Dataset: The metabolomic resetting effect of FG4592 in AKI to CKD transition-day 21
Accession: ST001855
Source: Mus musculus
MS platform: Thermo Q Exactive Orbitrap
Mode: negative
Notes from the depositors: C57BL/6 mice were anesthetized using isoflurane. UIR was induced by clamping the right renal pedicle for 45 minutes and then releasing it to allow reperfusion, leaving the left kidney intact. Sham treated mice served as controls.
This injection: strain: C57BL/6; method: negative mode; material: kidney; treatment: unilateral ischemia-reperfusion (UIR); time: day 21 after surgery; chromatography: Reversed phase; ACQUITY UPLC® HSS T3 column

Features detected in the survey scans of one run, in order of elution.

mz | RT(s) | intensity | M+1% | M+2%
230.012 | 128 | 6.8e4 | - | -
260.046 | 128 | 5.6e4 | - | -
208.934 | 130 | 4.5e5 | - | -
172.957 | 130 | 2.3e5 | - | -
198.074 | 130 | 7.3e4 | - | -
286.912 | 130 | 6.3e4 | - | -
246.065 | 130 | 6.3e4 | - | -
228.124 | 130 | 5.2e4 | - | -
100.932 | 130 | 4.5e4 | - | -
209.934 | 130 | 4.0e4 | - | -
131.083 | 130 | 3.8e4 | - | -
109.003 | 130 | 3.3e4 | - | -
312.056 | 130 | 3.0e4 | - | -
232.924 | 130 | 2.8e4 | - | -
173.957 | 130 | 2.7e4 | - | -
102.055 | 130 | 2.7e4 | - | -
87.007 | 131 | 4.6e5 | - | -
176.038 | 131 | 3.5e5 | - | -
137.023 | 131 | 2.8e5 | - | -
131.034 | 131 | 2.1e5 | - | -
218.963 | 131 | 3.8e4 | - | -
94.979 | 131 | 3.4e4 | - | -
153.055 | 131 | 3.4e4 | - | -
286.081 | 131 | 3.1e4 | - | -
313.931 | 131 | 2.8e4 | - | -
145.049 | 133 | 6.0e5 | - | -
203.997 | 133 | 6.0e4 | - | -
130.982 | 134 | 4.8e5 | - | -
235.953 | 134 | 5.9e4 | - | -
137.023 | 134 | 2.7e5 | - | -
144.065 | 135 | 2.1e5 | - | -
126.030 | 135 | 1.1e5 | - | -
145.097 | 136 | 1.8e5 | - | -
195.905 | 136 | 6.3e5 | 8 | 3
116.070 | 136 | 6.0e5 | - | -
272.884 | 136 | 4.4e5 | - | -
196.903 | 136 | 1.7e5 | - | -
114.933 | 136 | 7.8e4 | - | -
89.020 | 136 | 3.0e4 | - | -
152.071 | 136 | 2.5e4 | - | -
130.982 | 137 | 5.1e5 | - | -
273.884 | 137 | 8.8e4 | - | -
233.154 | 137 | 2.7e4 | - | -
270.889 | 137 | 2.8e4 | - | -
179.045 | 137 | 2.6e4 | - | -
118.926 | 139 | 4.9e4 | - | -
350.861 | 139 | 3.7e4 | - | -
145.097 | 140 | 2.0e5 | - | -
117.927 | 140 | 1.8e5 | - | -
127.014 | 140 | 1.4e5 | - | -
160.975 | 140 | 4.0e5 | - | -
104.034 | 140 | 2.4e5 | - | -
117.018 | 140 | 2.3e5 | - | -
192.911 | 140 | 2.1e5 | - | -
274.881 | 140 | 4.2e4 | - | -
194.896 | 140 | 2.6e4 | - | -
256.920 | 140 | 4.2e4 | - | -
140.985 | 141 | 1.1e5 | - | -
145.049 | 141 | 5.0e5 | - | -
130.982 | 141 | 5.7e5 | - | -
126.030 | 141 | 1.1e5 | - | -
379.235 | 142 | 3.3e4 | - | -
194.914 | 142 | 2.6e4 | - | -
116.070 | 142 | 5.4e5 | - | -
160.975 | 144 | 4.1e5 | - | -
118.050 | 144 | 3.1e5 | - | -
116.034 | 144 | 2.4e5 | - | -
130.982 | 145 | 5.9e5 | - | -
144.065 | 145 | 1.9e5 | - | -
137.023 | 145 | 2.6e5 | - | -
104.034 | 145 | 2.1e5 | - | -
116.070 | 146 | 5.2e5 | - | -
292.141 | 146 | 3.4e4 | - | -
145.049 | 147 | 4.7e5 | - | -
104.034 | 147 | 2.4e5 | - | -
89.026 | 147 | 2.7e4 | - | -
160.975 | 148 | 4.1e5 | - | -
117.018 | 149 | 2.4e5 | - | -
87.007 | 149 | 3.7e5 | - | -
129.055 | 149 | 1.7e5 | - | -
87.007 | 149 | 4.5e5 | - | -
160.975 | 149 | 4.4e5 | - | -
136.890 | 149 | 3.5e5 | - | -
117.927 | 149 | 1.6e5 | - | -
152.001 | 149 | 3.6e4 | - | -
194.914 | 149 | 2.6e4 | - | -
112.984 | 150 | 4.9e5 | - | -
96.968 | 150 | 1.4e5 | - | -
130.982 | 150 | 6.9e5 | - | -
134.046 | 150 | 3.3e5 | - | -
116.070 | 151 | 5.2e5 | - | -
124.039 | 151 | 2.8e5 | - | -
129.018 | 151 | 1.5e5 | - | -
137.023 | 151 | 2.6e5 | - | -
117.018 | 152 | 2.1e5 | - | -
104.034 | 153 | 2.3e5 | - | -
145.097 | 153 | 1.7e5 | - | -
130.050 | 153 | 2.1e5 | - | -
160.975 | 156 | 4.7e5 | - | -
87.007 | 157 | 3.9e5 | - | -
148.949 | 157 | 4.7e4 | - | -
273.960 | 157 | 4.3e4 | - | -
131.034 | 157 | 1.8e5 | - | -
88.987 | 157 | 1.2e5 | - | -
134.046 | 158 | 3.5e5 | - | -
151.025 | 158 | 3.3e5 | - | -
158.081 | 158 | 2.9e5 | - | -
137.023 | 158 | 2.5e5 | - | -
145.097 | 158 | 1.9e5 | - | -
132.980 | 158 | 1.0e5 | - | -
216.853 | 158 | 6.1e4 | - | -
117.018 | 158 | 2.4e5 | - | -
116.070 | 159 | 4.8e5 | - | -
112.984 | 159 | 4.4e5 | - | -
118.050 | 159 | 2.8e5 | - | -
116.034 | 159 | 2.1e5 | - | -
129.018 | 159 | 1.5e5 | - | -
226.966 | 159 | 6.3e4 | - | -
117.927 | 160 | 1.5e5 | - | -
104.034 | 162 | 2.2e5 | - | -
131.034 | 162 | 1.7e5 | - | -
143.914 | 162 | 1.2e5 | - | -
130.050 | 163 | 2.0e5 | - | -
144.065 | 163 | 1.7e5 | - | -
130.982 | 163 | 6.9e5 | - | -
160.975 | 163 | 4.9e5 | - | -
134.046 | 163 | 3.2e5 | - | -
283.130 | 164 | 2.7e4 | - | -
145.049 | 165 | 3.7e5 | - | -
142.050 | 165 | 2.5e5 | - | -
117.018 | 165 | 2.4e5 | - | -
117.927 | 165 | 1.4e5 | - | -
126.030 | 165 | 1.1e5 | - | -
131.034 | 165 | 1.8e5 | - | -
87.007 | 166 | 4.1e5 | - | -
274.957 | 166 | 4.6e4 | - | -
174.955 | 167 | 4.9e5 | - | -
124.039 | 167 | 2.9e5 | - | -
132.980 | 167 | 1.1e5 | - | -
386.940 | 167 | 3.1e4 | - | -
181.036 | 167 | 2.6e4 | - | -
112.984 | 167 | 4.5e5 | - | -
117.018 | 167 | 2.3e5 | - | -
156.066 | 167 | 1.1e5 | - | -
137.023 | 168 | 2.4e5 | - | -
130.050 | 168 | 2.0e5 | - | -
116.034 | 168 | 1.9e5 | - | -
131.034 | 168 | 1.7e5 | - | -
145.049 | 168 | 3.4e5 | - | -
129.018 | 168 | 1.5e5 | - | -
244.964 | 168 | 5.1e4 | - | -
272.959 | 168 | 1.5e5 | - | -
145.097 | 169 | 1.6e5 | - | -
130.050 | 169 | 1.8e5 | - | -
112.984 | 170 | 4.6e5 | - | -
118.050 | 170 | 2.7e5 | - | -
104.034 | 170 | 2.1e5 | - | -
189.033 | 170 | 7.6e4 | - | -
136.890 | 171 | 3.2e5 | - | -
116.034 | 171 | 2.0e5 | - | -
122.023 | 171 | 4.5e5 | - | -
137.023 | 171 | 2.3e5 | - | -
117.018 | 171 | 2.3e5 | 7 | -
145.097 | 171 | 1.5e5 | - | -
90.026 | 171 | 1.2e5 | - | -
87.007 | 171 | 4.2e5 | - | -
131.983 | 171 | 1.0e5 | - | -
118.050 | 172 | 2.3e5 | - | -
130.050 | 172 | 2.0e5 | - | -
159.978 | 172 | 4.1e5 | - | -
286.003 | 172 | 4.9e4 | - | -
245.126 | 172 | 2.6e4 | - | -
114.055 | 172 | 7.8e4 | - | -
215.103 | 172 | 2.7e4 | - | -
143.914 | 173 | 1.4e5 | - | -
102.987 | 173 | 3.3e4 | - | -
232.130 | 173 | 2.6e4 | - | -
87.007 | 173 | 4.0e5 | - | -
173.103 | 173 | 2.6e4 | - | -
134.046 | 174 | 3.4e5 | - | -
145.049 | 174 | 3.6e5 | - | -
116.034 | 174 | 2.0e5 | - | -
117.927 | 174 | 1.5e5 | - | -
336.061 | 174 | 3.3e4 | - | -
249.008 | 174 | 2.6e4 | - | -
104.034 | 175 | 2.1e5 | - | -
137.023 | 175 | 2.5e5 | - | -
238.870 | 175 | 2.9e4 | - | -
130.982 | 176 | 7.0e5 | - | -
144.065 | 176 | 1.8e5 | - | -
117.927 | 176 | 1.5e5 | - | -
128.031 | 176 | 3.6e4 | - | -
160.982 | 176 | 7.1e4 | - | -
134.046 | 177 | 3.1e5 | - | -
274.094 | 177 | 2.4e5 | - | -
240.871 | 177 | 3.8e4 | - | -
137.023 | 178 | 2.5e5 | - | -
118.050 | 178 | 2.4e5 | - | -
115.919 | 178 | 1.6e5 | - | -
273.008 | 178 | 1.3e5 | - | -
